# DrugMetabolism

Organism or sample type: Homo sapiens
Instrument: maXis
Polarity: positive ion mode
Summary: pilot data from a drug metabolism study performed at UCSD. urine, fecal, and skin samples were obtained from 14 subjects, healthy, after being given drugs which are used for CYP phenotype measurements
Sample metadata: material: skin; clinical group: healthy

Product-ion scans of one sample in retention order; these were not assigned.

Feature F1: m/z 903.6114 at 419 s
102.0938 = 87
117.0843 = 103
233.1787 = 76
244.1677 = 87
285.1865 = 87
310.0813 = 98
331.2242 = 113
361.2598 = 76
389.2557 = 158
390.2980 = 103
398.7793 = 71
445.3010 = 98
447.2095 = 79
447.2948 = 98
476.3409 = 119
621.4111 = 216
635.4984 = 79
679.4639 = 103
737.4985 = 163
853.5953 = 92
879.7658 = 90
889.4560 = 79
898.6272 = 79
900.1415 = 999
900.2827 = 148
900.6467 = 698
901.1422 = 358
901.6495 = 150

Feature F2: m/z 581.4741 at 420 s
121.0891 = 46
158.9868 = 46
203.0899 = 65
204.1832 = 46
205.1881 = 49
251.1248 = 61
255.0534 = 85
267.1532 = 112
279.2751 = 61
280.2318 = 49
281.2550 = 66
311.2512 = 70
338.1209 = 46
341.1576 = 57
371.0397 = 47
395.3446 = 46
411.3623 = 101
440.9216 = 47
448.2379 = 47
453.7422 = 53
538.0276 = 46
543.5040 = 53
550.0360 = 65
578.6614 = 123
579.3403 = 101
579.4935 = 59
579.6644 = 135
581.4752 = 999

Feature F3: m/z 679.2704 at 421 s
117.0856 = 26
149.0557 = 25
175.1255 = 23
293.1899 = 21
295.1976 = 25
337.1034 = 450
338.1024 = 91
339.1138 = 31
365.1374 = 999
366.1395 = 346
367.1389 = 25
369.1852 = 22

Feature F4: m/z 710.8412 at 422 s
125.0906 = 56
137.1023 = 53
157.1071 = 58
175.1459 = 84
186.1241 = 101
195.7996 = 55
199.0023 = 58
259.8526 = 70
297.2751 = 92
337.2515 = 60
356.9261 = 60
365.1347 = 999
366.1393 = 486
367.1440 = 49
371.2421 = 114
408.3324 = 48
437.7834 = 55
505.3349 = 61
563.3715 = 65
667.6057 = 53
679.4531 = 90
706.8188 = 84
707.1481 = 61
707.4956 = 80
707.5762 = 521
708.4901 = 101
708.5366 = 51
708.6035 = 101

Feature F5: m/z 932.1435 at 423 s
117.0861 = 95
181.1199 = 67
217.0204 = 59
244.1611 = 92
336.9185 = 59
349.2553 = 87
360.2112 = 64
395.3753 = 82
408.7911 = 64
427.2995 = 79
467.3657 = 85
505.3398 = 90
526.3445 = 85
615.0803 = 67
662.9781 = 87
751.4088 = 72
865.0419 = 67
865.9509 = 61
866.7011 = 77
872.6075 = 74
880.2850 = 69
908.0403 = 95
928.0599 = 74
928.1388 = 67
929.1740 = 90
929.6777 = 69
930.6306 = 456
932.1362 = 999

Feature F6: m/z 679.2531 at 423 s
331.0365 = 21
337.1051 = 638
338.1063 = 88
358.0727 = 21
365.1377 = 999
366.1404 = 338
367.1431 = 38
389.0740 = 21
430.3632 = 21
677.4732 = 26

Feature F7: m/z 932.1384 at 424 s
99.0794 = 46
101.0910 = 51
159.1401 = 56
186.1226 = 107
213.1027 = 56
217.1734 = 59
233.1910 = 53
244.1597 = 45
360.2437 = 59
389.2496 = 48
533.4803 = 46
554.8351 = 57
563.3671 = 73
620.4113 = 49
621.4116 = 80
659.0851 = 51
677.4377 = 57
679.4597 = 49
738.5228 = 46
742.9995 = 48
854.4310 = 51
906.8005 = 48
928.6478 = 104
929.1763 = 143
929.6628 = 113
930.1894 = 46
930.6345 = 545
932.1439 = 999

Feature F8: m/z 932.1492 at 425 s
157.1157 = 26
175.1309 = 83
177.1174 = 26
200.1223 = 27
206.1313 = 40
229.1467 = 31
244.1678 = 50
273.1926 = 31
389.2568 = 36
438.7887 = 26
471.3126 = 27
476.8402 = 32
505.3371 = 40
563.3821 = 37
621.4133 = 39
679.4524 = 50
737.4973 = 31
856.4451 = 80
918.9341 = 33
928.1635 = 35
928.6434 = 57
929.1517 = 64
929.1961 = 41
929.6661 = 81
930.0510 = 32
930.1614 = 64
930.6439 = 230
932.1440 = 999

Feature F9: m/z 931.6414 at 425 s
157.1175 = 22
186.1238 = 28
287.0280 = 17
374.1036 = 18
380.2580 = 24
549.4966 = 18
556.4584 = 20
561.3597 = 20
563.3817 = 22
579.5366 = 20
612.4174 = 26
622.0372 = 18
686.4895 = 18
737.5025 = 32
738.5142 = 25
795.5571 = 20
848.1694 = 22
853.5891 = 21
854.6027 = 20
907.9978 = 17
912.6314 = 21
919.1385 = 20
928.5794 = 18
929.1683 = 149
929.6675 = 149
929.7635 = 32
930.0452 = 20
931.6427 = 999

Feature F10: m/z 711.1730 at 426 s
108.0806 = 86
117.0842 = 185
149.0381 = 97
185.1235 = 91
186.1255 = 131
207.0950 = 103
215.1431 = 106
215.8188 = 100
224.1681 = 91
243.1643 = 97
253.8489 = 94
264.1842 = 120
273.1935 = 174
286.8618 = 86
293.2078 = 97
337.2450 = 108
365.1402 = 999
366.1411 = 511
397.3733 = 100
506.3506 = 91
621.4085 = 143
679.4717 = 106
707.4050 = 114
707.5853 = 480
708.4577 = 97
708.5098 = 174
708.5934 = 320
709.5955 = 185

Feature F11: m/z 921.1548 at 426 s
87.0374 = 311
101.0924 = 590
117.0881 = 895
157.1006 = 240
157.1197 = 578
159.1347 = 285
175.1293 = 464
186.1253 = 402
197.1131 = 263
206.1367 = 260
215.1448 = 435
233.1755 = 438
244.1646 = 659
270.7105 = 324
273.1885 = 999
302.2092 = 804
331.2334 = 318
360.2502 = 386
389.2534 = 250
447.3029 = 496
505.3320 = 698
563.3842 = 419
621.4291 = 422
737.5031 = 415
738.5000 = 272
853.5809 = 373
917.1224 = 746
917.6353 = 331

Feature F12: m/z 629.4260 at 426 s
155.0941 = 149
175.1306 = 299
179.1110 = 135
185.1317 = 173
186.1245 = 131
188.0999 = 168
203.0905 = 238
215.1455 = 168
231.1441 = 168
233.1776 = 196
247.8315 = 182
261.1337 = 149
273.1753 = 131
317.2216 = 163
329.2013 = 154
347.0141 = 131
367.1783 = 126
408.9472 = 131
438.2901 = 149
438.7476 = 135
445.2677 = 145
455.2674 = 154
585.1890 = 257
591.0272 = 159
597.9777 = 173
620.4272 = 243
626.3231 = 173
629.4233 = 999

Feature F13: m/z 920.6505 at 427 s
99.0752 = 433
101.0905 = 466
117.0866 = 530
157.1217 = 350
175.1319 = 770
186.1238 = 301
215.1444 = 607
233.1747 = 422
244.1640 = 613
273.1852 = 999
273.6948 = 284
291.2135 = 254
302.2104 = 453
331.2263 = 262
331.7280 = 409
360.2501 = 386
389.2572 = 425
447.2991 = 345
505.3412 = 337
563.3781 = 301
621.4304 = 403
679.4603 = 389
737.5001 = 450
738.5036 = 281
795.5444 = 475
911.6341 = 331
916.6230 = 425
917.1207 = 524

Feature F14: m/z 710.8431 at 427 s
99.0774 = 161
108.0822 = 161
117.0924 = 176
137.1021 = 108
157.1027 = 151
166.1255 = 234
173.1160 = 99
175.1283 = 87
182.0700 = 103
185.1139 = 81
195.1493 = 108
196.1385 = 72
204.1542 = 126
215.1517 = 168
233.1736 = 110
244.1631 = 87
273.1835 = 70
318.2388 = 81
337.2373 = 128
346.1393 = 70
365.1355 = 999
366.1426 = 515
389.2535 = 89
448.2947 = 72
543.3598 = 68
707.4411 = 95
707.5812 = 254
708.5799 = 306

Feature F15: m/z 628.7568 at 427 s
81.0246 = 65
99.0780 = 123
117.0874 = 145
175.0878 = 78
191.0199 = 76
193.7774 = 82
194.1042 = 74
195.1057 = 74
213.1185 = 80
213.7850 = 203
261.1302 = 85
262.1256 = 71
263.1309 = 65
270.1412 = 67
337.0959 = 71
342.2226 = 76
357.1974 = 78
369.9164 = 76
371.2417 = 134
385.9521 = 94
387.2411 = 74
447.3018 = 69
473.7828 = 67
525.8675 = 71
617.0515 = 78
625.0641 = 67
625.5041 = 111
628.7582 = 999

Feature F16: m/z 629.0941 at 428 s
99.0749 = 134
117.0875 = 100
157.1024 = 88
175.1342 = 88
176.0839 = 80
186.1241 = 141
194.1039 = 75
203.0913 = 226
204.1498 = 83
211.0813 = 80
233.1742 = 114
244.1761 = 114
261.1329 = 287
262.1292 = 95
305.8704 = 75
328.6725 = 88
380.2010 = 78
380.2487 = 163
423.1978 = 151
446.2826 = 117
458.2902 = 78
467.2917 = 97
497.3680 = 90
560.8523 = 78
591.5359 = 83
597.3125 = 141
605.8766 = 90
629.0942 = 999

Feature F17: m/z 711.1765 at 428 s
108.0826 = 154
115.0748 = 118
117.0869 = 375
137.1059 = 403
166.1246 = 194
175.1285 = 270
186.1283 = 327
214.1358 = 112
215.1501 = 288
233.1744 = 200
291.0798 = 109
293.2064 = 112
302.2050 = 121
304.8695 = 112
326.2876 = 130
361.2034 = 115
365.1323 = 999
366.1385 = 790
371.2916 = 109
389.2510 = 191
456.3270 = 148
505.3371 = 145
563.3740 = 112
564.3751 = 197
707.5734 = 478
708.5860 = 324
709.4845 = 139
709.6053 = 160

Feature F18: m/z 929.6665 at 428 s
117.0883 = 186
175.1286 = 127
177.1147 = 123
186.1246 = 239
206.1378 = 160
215.0269 = 119
311.2159 = 145
331.0819 = 119
371.2359 = 179
389.2546 = 179
447.3097 = 168
487.3251 = 123
505.3394 = 235
563.3776 = 145
574.7454 = 127
621.4254 = 194
666.4604 = 149
679.4724 = 168
680.4622 = 175
737.4910 = 194
795.5691 = 198
830.8464 = 145
911.5972 = 130
912.6235 = 220
912.9937 = 123
920.6561 = 179
927.6595 = 157
929.6625 = 999

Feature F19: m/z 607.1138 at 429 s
79.0604 = 125
81.0279 = 94
99.0738 = 180
101.0896 = 94
108.0805 = 874
115.0731 = 176
117.0874 = 999
137.1034 = 650
157.1223 = 203
158.1229 = 100
166.1263 = 370
175.1306 = 652
176.1374 = 103
191.1024 = 75
204.1507 = 82
206.1408 = 75
215.1649 = 91
233.1729 = 614
248.1629 = 87
252.1830 = 84
291.2121 = 182
317.1090 = 75
365.1319 = 157
416.2402 = 89
425.3149 = 119
563.2561 = 84
605.3336 = 116
605.5507 = 82

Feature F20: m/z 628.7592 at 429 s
108.0807 = 87
117.0883 = 269
121.0996 = 59
137.1015 = 65
156.0722 = 65
161.0543 = 72
175.1349 = 71
186.1227 = 212
194.1080 = 82
194.7729 = 80
231.1011 = 72
264.1708 = 63
270.1342 = 58
271.1633 = 74
283.2581 = 115
306.2028 = 58
328.1809 = 59
360.2465 = 58
360.9239 = 58
386.2227 = 61
387.2228 = 59
390.2567 = 80
407.7185 = 67
424.2076 = 59
502.9648 = 65
505.3246 = 74
584.9844 = 59
628.7627 = 999

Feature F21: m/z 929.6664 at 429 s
99.0746 = 156
117.0866 = 300
157.1045 = 164
157.1156 = 192
175.1322 = 412
186.1221 = 503
234.1765 = 188
244.1713 = 296
273.1806 = 196
302.7124 = 144
331.2216 = 192
360.2518 = 148
474.3762 = 152
474.8776 = 140
505.3340 = 188
545.3704 = 192
563.3776 = 304
674.4372 = 152
679.4591 = 276
737.4953 = 300
742.4158 = 148
795.5474 = 408
906.9170 = 148
911.7768 = 156
912.6321 = 148
923.6448 = 172
927.1774 = 152
929.6688 = 999

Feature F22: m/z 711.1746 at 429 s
81.0165 = 125
99.0737 = 112
108.0813 = 282
117.9558 = 106
137.1031 = 285
166.1252 = 343
175.1303 = 256
186.1239 = 327
195.1439 = 163
215.1431 = 250
224.1729 = 234
233.1801 = 176
291.2209 = 125
313.1923 = 118
332.2540 = 131
337.0981 = 138
365.1368 = 999
366.1377 = 628
389.2504 = 186
390.2633 = 112
398.2708 = 218
505.3447 = 224
563.3725 = 173
652.0521 = 109
707.4929 = 230
707.5699 = 227
709.5443 = 128
709.5927 = 128

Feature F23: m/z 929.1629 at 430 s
101.0941 = 86
116.0780 = 88
159.1381 = 105
162.1357 = 95
175.1358 = 78
186.1264 = 214
215.1522 = 78
232.1049 = 78
233.1715 = 81
244.1761 = 93
448.3026 = 133
476.8481 = 121
505.3231 = 117
528.3462 = 100
565.3851 = 97
621.4182 = 109
679.4663 = 195
680.4430 = 97
704.5745 = 78
737.4981 = 159
738.5002 = 97
795.5383 = 155
796.5398 = 138
853.5905 = 114
854.5891 = 140
911.6395 = 105
927.2043 = 107
929.1631 = 999

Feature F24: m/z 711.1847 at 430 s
99.0772 = 131
108.0838 = 255
117.0859 = 348
137.1020 = 172
166.1240 = 175
175.1305 = 252
186.1234 = 88
195.1533 = 118
195.7992 = 99
224.1698 = 93
235.1598 = 134
251.0402 = 134
264.1815 = 112
318.2333 = 99
353.8957 = 90
365.1359 = 999
366.1391 = 443
367.1429 = 142
439.3781 = 148
447.2878 = 96
505.3441 = 145
563.3774 = 118
564.5163 = 90
622.4237 = 107
679.4527 = 101
707.5696 = 271
708.5798 = 101
709.6029 = 159

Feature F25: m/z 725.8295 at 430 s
98.0852 = 107
101.0917 = 273
117.0922 = 130
186.1223 = 150
213.1148 = 104
215.1408 = 156
242.1721 = 101
247.0510 = 111
248.1610 = 120
273.1998 = 156
319.1729 = 153
382.4276 = 130
401.7726 = 137
439.2029 = 130
495.2679 = 348
496.2656 = 146
505.3318 = 140
554.3741 = 130
582.3972 = 114
607.3903 = 202
607.4149 = 215
663.4537 = 345
664.4638 = 387
665.4681 = 215
679.4638 = 286
686.4405 = 173
723.8409 = 159
725.8355 = 999

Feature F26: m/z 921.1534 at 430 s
87.0397 = 280
99.0760 = 574
101.0905 = 406
115.0696 = 265
117.0871 = 477
157.1195 = 500
175.1287 = 481
186.1194 = 755
206.1381 = 288
215.1432 = 684
233.1729 = 365
235.1591 = 319
244.1655 = 852
273.1856 = 995
302.2070 = 999
331.2224 = 290
360.2522 = 444
389.2610 = 388
447.3040 = 514
505.3305 = 311
534.3746 = 263
563.3770 = 290
621.4172 = 357
679.4568 = 390
737.5000 = 520
738.5095 = 284
795.5435 = 454
911.6312 = 340

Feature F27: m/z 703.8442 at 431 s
83.0791 = 108
87.0415 = 102
108.0824 = 341
115.0719 = 333
117.0880 = 595
137.1028 = 270
157.1243 = 242
163.0703 = 71
166.1261 = 211
175.1304 = 566
193.0860 = 77
195.1490 = 222
233.1710 = 213
262.2808 = 91
292.2121 = 142
300.0579 = 77
327.1374 = 77
349.2773 = 85
353.0203 = 71
354.2558 = 83
365.1354 = 999
366.1380 = 262
373.0525 = 88
465.0788 = 74
483.3404 = 83
581.5293 = 85
700.0472 = 108
701.5389 = 97

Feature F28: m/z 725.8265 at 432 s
99.0751 = 181
108.0821 = 78
115.0721 = 92
117.0847 = 208
155.0799 = 78
175.1321 = 107
261.1312 = 85
267.1858 = 116
305.8704 = 118
323.2213 = 74
349.2552 = 98
439.1834 = 98
447.2912 = 114
495.2566 = 282
551.3309 = 161
563.3757 = 103
596.6763 = 83
607.3792 = 277
608.3936 = 110
640.9222 = 94
649.0288 = 85
663.4471 = 219
664.4570 = 154
665.4618 = 141
685.4349 = 127
723.8498 = 78
724.1655 = 98
725.8259 = 999

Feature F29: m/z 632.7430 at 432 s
117.0867 = 141
135.9765 = 114
155.0762 = 99
157.0998 = 108
174.0861 = 96
186.1200 = 144
193.7757 = 230
194.0002 = 96
203.0925 = 87
217.0849 = 105
232.1137 = 96
233.1718 = 123
244.1714 = 90
249.0603 = 114
267.1581 = 105
273.1881 = 197
290.2157 = 105
311.8974 = 87
317.8477 = 96
321.1614 = 126
483.2270 = 93
563.3854 = 132
597.3151 = 96
629.0889 = 481
629.4298 = 999
629.5641 = 108
629.7636 = 598
630.0973 = 332

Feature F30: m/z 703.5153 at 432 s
87.0386 = 170
99.0757 = 317
101.0934 = 141
108.0790 = 375
115.0719 = 110
115.9576 = 66
117.0878 = 559
118.0911 = 106
137.1021 = 325
146.1082 = 112
163.1140 = 83
166.1283 = 178
175.1318 = 477
195.1472 = 114
233.1738 = 427
251.1987 = 79
291.2204 = 77
309.2251 = 131
309.2758 = 81
348.1985 = 68
365.1381 = 999
366.1163 = 110
367.2654 = 87
396.2957 = 70
530.3019 = 87
645.3611 = 112
700.6311 = 77
701.5878 = 68

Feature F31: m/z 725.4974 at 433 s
101.0904 = 169
117.0887 = 154
157.1263 = 85
175.1388 = 75
233.1768 = 139
251.8206 = 66
259.2457 = 71
267.1792 = 103
273.1860 = 83
365.1458 = 71
380.2482 = 154
383.2594 = 77
389.2556 = 75
409.2554 = 88
438.2965 = 146
495.2722 = 115
496.3190 = 66
505.3424 = 77
551.3317 = 128
597.3149 = 71
622.0175 = 70
663.4559 = 449
664.4555 = 173
665.4576 = 88
685.4433 = 73
723.6676 = 68
723.8362 = 75
725.4956 = 999

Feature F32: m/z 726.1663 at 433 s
108.0840 = 155
117.0870 = 376
175.1311 = 201
186.1232 = 213
232.1112 = 138
233.1735 = 276
273.1169 = 159
291.7257 = 134
298.1689 = 134
380.7562 = 150
422.3059 = 188
438.2896 = 163
439.2055 = 163
443.7652 = 142
483.3343 = 163
495.2715 = 138
496.3202 = 159
525.3709 = 213
551.3329 = 364
608.3944 = 192
663.4457 = 698
664.4519 = 213
668.3447 = 142
685.4479 = 259
686.4629 = 209
723.4622 = 138
724.5094 = 159
726.1596 = 999

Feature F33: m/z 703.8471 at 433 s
99.0753 = 79
115.0737 = 252
117.0878 = 304
137.1047 = 116
157.1220 = 83
159.1358 = 103
166.1175 = 62
167.1366 = 60
175.1290 = 412
195.1466 = 83
199.1702 = 64
225.0380 = 58
231.1540 = 56
233.1747 = 354
249.1411 = 72
269.1368 = 81
291.2074 = 85
311.2337 = 85
337.1040 = 62
349.2587 = 194
355.1350 = 58
363.1886 = 56
365.1363 = 999
366.1474 = 163
469.3496 = 60
543.3760 = 68
626.0027 = 60
643.3907 = 60

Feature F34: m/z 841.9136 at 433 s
99.0779 = 179
117.0856 = 225
157.1051 = 95
215.1622 = 77
233.1826 = 121
261.1297 = 71
271.2010 = 88
291.1835 = 73
302.2078 = 115
319.1797 = 79
381.7531 = 71
438.2870 = 99
456.8165 = 82
467.3149 = 110
524.8621 = 93
563.3959 = 75
583.3840 = 159
726.1628 = 79
728.5005 = 71
737.5197 = 95
744.3853 = 75
795.5442 = 82
835.5172 = 84
836.3644 = 82
839.6952 = 84
839.9379 = 216
840.2708 = 324
841.9135 = 999

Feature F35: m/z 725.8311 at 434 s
81.0252 = 80
99.0733 = 73
157.1028 = 134
166.1277 = 92
213.1290 = 87
233.1762 = 62
248.1659 = 75
267.1767 = 73
273.1959 = 67
286.8642 = 75
302.7079 = 67
305.8777 = 95
349.2603 = 62
356.2016 = 58
369.2728 = 80
447.2916 = 82
467.3112 = 72
496.8268 = 77
525.3451 = 132
551.3262 = 72
607.3904 = 177
608.4101 = 72
663.4574 = 271
664.4421 = 75
679.4454 = 63
685.4365 = 119
724.1782 = 174
725.8291 = 999

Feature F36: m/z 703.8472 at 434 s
87.0389 = 110
99.0737 = 217
108.0823 = 202
115.0713 = 112
117.0887 = 371
119.1019 = 80
135.1025 = 85
137.1001 = 110
157.1219 = 127
175.1319 = 705
195.1477 = 77
204.1551 = 70
215.1651 = 75
233.1761 = 184
292.2280 = 117
309.2638 = 75
328.1964 = 85
349.2601 = 155
365.1356 = 999
366.1394 = 366
368.1440 = 75
395.2355 = 80
398.1129 = 70
420.2533 = 77
425.3096 = 127
661.3376 = 80
689.8011 = 75
701.5093 = 75

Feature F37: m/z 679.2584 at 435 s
185.0049 = 21
193.0157 = 28
201.1625 = 25
222.1369 = 23
310.6677 = 23
337.1034 = 428
338.1054 = 118
339.1191 = 28
356.8774 = 20
364.8044 = 23
365.1371 = 999
366.1412 = 295
367.1367 = 70
439.1986 = 21
561.5012 = 27

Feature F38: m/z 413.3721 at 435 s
85.1025 = 86
93.0688 = 80
97.0585 = 58
101.0568 = 74
109.0605 = 153
166.9871 = 67
169.0867 = 120
174.1026 = 61
177.0013 = 67
180.0800 = 58
200.9926 = 89
223.1011 = 92
242.1869 = 74
247.0584 = 61
270.0283 = 80
273.2198 = 89
282.1418 = 70
366.8989 = 67
370.0801 = 64
375.2938 = 64
380.2863 = 80
384.9605 = 135
391.2031 = 61
395.3799 = 110
411.2879 = 70
411.3093 = 104
411.3716 = 313
413.3751 = 999

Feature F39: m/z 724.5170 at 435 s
159.1258 = 220
175.1296 = 317
193.7697 = 248
194.1057 = 331
213.1199 = 303
274.2017 = 248
308.0892 = 220
315.8434 = 289
328.7745 = 227
351.2274 = 227
358.7078 = 241
386.2344 = 227
409.2687 = 523
438.2848 = 276
444.8380 = 248
495.2647 = 379
496.3273 = 372
551.3059 = 269
551.3332 = 262
552.3392 = 510
563.3814 = 255
607.3953 = 538
621.4148 = 248
661.4841 = 331
663.4551 = 999
664.4536 = 689
664.5181 = 227
665.4616 = 282

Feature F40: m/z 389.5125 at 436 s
91.0462 = 389
99.0390 = 356
115.9585 = 627
125.0452 = 440
130.9978 = 423
139.0091 = 288
149.0199 = 288
153.0904 = 457
158.9383 = 339
169.0844 = 322
223.0652 = 305
251.0423 = 542
264.0486 = 389
273.0443 = 559
296.3266 = 999
300.0812 = 389
307.0950 = 474
313.1713 = 339
341.3571 = 525
343.9899 = 508
344.4263 = 288
349.8823 = 406
352.1444 = 423
362.1734 = 508
371.2298 = 389
377.9948 = 339
387.0235 = 373
387.2268 = 322

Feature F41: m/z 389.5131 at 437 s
81.0632 = 290
135.9677 = 186
149.0537 = 209
151.1034 = 232
153.0603 = 256
165.0036 = 348
165.1237 = 209
195.1243 = 232
207.1005 = 244
209.0141 = 221
221.0741 = 325
276.1482 = 279
285.1291 = 302
287.1214 = 186
296.3335 = 999
297.3294 = 418
316.6663 = 302
323.8680 = 209
328.9713 = 337
329.0952 = 256
333.3040 = 337
338.9485 = 290
338.9861 = 256
361.0865 = 209
365.0087 = 244
387.1878 = 209
387.2761 = 197
387.2982 = 256

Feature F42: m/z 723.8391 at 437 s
99.0777 = 272
108.0846 = 281
117.0865 = 193
137.1059 = 276
175.1295 = 193
237.0951 = 157
251.8288 = 235
261.1316 = 299
304.2035 = 166
357.6948 = 175
447.3020 = 207
466.2966 = 157
495.2603 = 221
495.3043 = 216
525.3525 = 212
554.8814 = 198
561.4097 = 157
607.3864 = 447
611.4147 = 157
612.4233 = 157
650.6594 = 166
661.9687 = 166
663.4516 = 999
664.4564 = 511
685.4310 = 198
686.4442 = 184
721.7259 = 212
723.8370 = 249

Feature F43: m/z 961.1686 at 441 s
99.0420 = 20
211.1103 = 27
271.1668 = 23
285.0096 = 23
331.2300 = 21
341.1818 = 23
355.0718 = 26
376.9378 = 20
429.0886 = 21
447.2834 = 39
463.8351 = 23
476.3316 = 25
503.3864 = 22
505.3322 = 36
561.3909 = 22
563.3763 = 20
778.1405 = 28
795.5455 = 24
814.5388 = 27
841.5720 = 24
955.8250 = 31
956.9040 = 24
958.1899 = 42
958.6912 = 124
958.8328 = 32
959.1936 = 42
959.6640 = 73
961.1652 = 999

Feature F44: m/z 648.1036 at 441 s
175.1325 = 52
193.7721 = 27
203.0915 = 41
215.1411 = 23
233.1770 = 41
234.1734 = 31
241.1246 = 31
243.0273 = 25
274.1887 = 21
337.0180 = 21
337.1035 = 999
338.1062 = 177
338.1804 = 23
360.7570 = 24
361.2126 = 20
380.2440 = 25
389.2502 = 22
394.8826 = 21
409.2663 = 34
496.3158 = 27
621.4334 = 22
637.3871 = 24
648.1062 = 233

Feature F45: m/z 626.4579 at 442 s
108.0823 = 109
115.0745 = 29
117.0871 = 67
137.1057 = 47
175.1335 = 29
195.1493 = 24
233.1772 = 47
243.9428 = 27
245.9363 = 27
246.9182 = 23
247.9302 = 31
285.9500 = 29
287.9501 = 21
289.9432 = 25
331.9706 = 31
333.9473 = 23
394.9699 = 24
414.9810 = 26
456.9972 = 22
475.9879 = 23
477.9911 = 24
478.9826 = 23
541.0039 = 55
559.0159 = 30
622.0295 = 90
622.9077 = 24
623.0317 = 999
624.0364 = 249

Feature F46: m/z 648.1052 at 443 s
99.0788 = 20
117.0872 = 41
175.1347 = 27
176.1412 = 24
193.7774 = 51
233.1696 = 43
234.1055 = 24
244.1661 = 22
253.8378 = 25
255.1533 = 20
261.1371 = 24
270.1414 = 23
305.8700 = 40
337.1063 = 999
338.1101 = 136
363.9161 = 28
447.2971 = 37
586.7168 = 21
648.1080 = 386

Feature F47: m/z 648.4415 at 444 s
87.0399 = 29
115.0722 = 21
166.1252 = 29
337.1047 = 999
338.1080 = 116
380.2576 = 22
563.3775 = 28
600.7075 = 20
648.4420 = 346

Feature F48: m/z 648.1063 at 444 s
83.0806 = 37
101.0928 = 33
115.0789 = 30
117.0871 = 35
137.1069 = 25
166.1235 = 22
174.0908 = 24
175.1295 = 41
176.1336 = 26
194.1026 = 23
204.1524 = 24
209.0304 = 28
232.8064 = 22
251.8112 = 27
286.7305 = 23
330.8673 = 24
337.1055 = 999
338.1042 = 154
338.1868 = 25
351.2224 = 35
409.2667 = 25
587.5497 = 24
605.5721 = 24
632.8872 = 22
645.2715 = 30
645.4504 = 26
645.7921 = 23
648.1061 = 890

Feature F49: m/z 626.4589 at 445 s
99.0745 = 62
108.0818 = 44
115.0707 = 33
117.0877 = 156
137.1039 = 32
173.1107 = 32
175.1312 = 135
195.1243 = 26
210.9208 = 28
212.9135 = 43
233.1752 = 110
244.9339 = 26
245.9309 = 32
246.9222 = 50
247.9334 = 32
250.9550 = 26
262.1918 = 38
287.9473 = 31
289.9425 = 42
311.9482 = 35
394.9729 = 31
425.3052 = 41
478.9942 = 28
541.0084 = 61
559.0172 = 64
622.0224 = 47
623.0323 = 999
624.0369 = 322

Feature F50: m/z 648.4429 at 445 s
108.0775 = 24
175.1307 = 20
337.1059 = 999
338.1078 = 119
621.4186 = 27
648.4418 = 425

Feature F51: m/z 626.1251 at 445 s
99.0758 = 31
108.0824 = 55
117.0867 = 149
137.1057 = 24
166.1282 = 32
175.1331 = 89
176.1369 = 30
212.9135 = 41
233.1782 = 55
243.9423 = 32
245.9387 = 68
246.9244 = 29
247.9381 = 32
248.9208 = 47
267.9424 = 38
291.2174 = 35
331.9514 = 28
351.9619 = 30
391.9737 = 34
413.9702 = 34
415.9719 = 24
455.9899 = 28
475.9953 = 25
478.9920 = 52
541.0127 = 63
622.0283 = 149
623.0320 = 999
624.0370 = 177
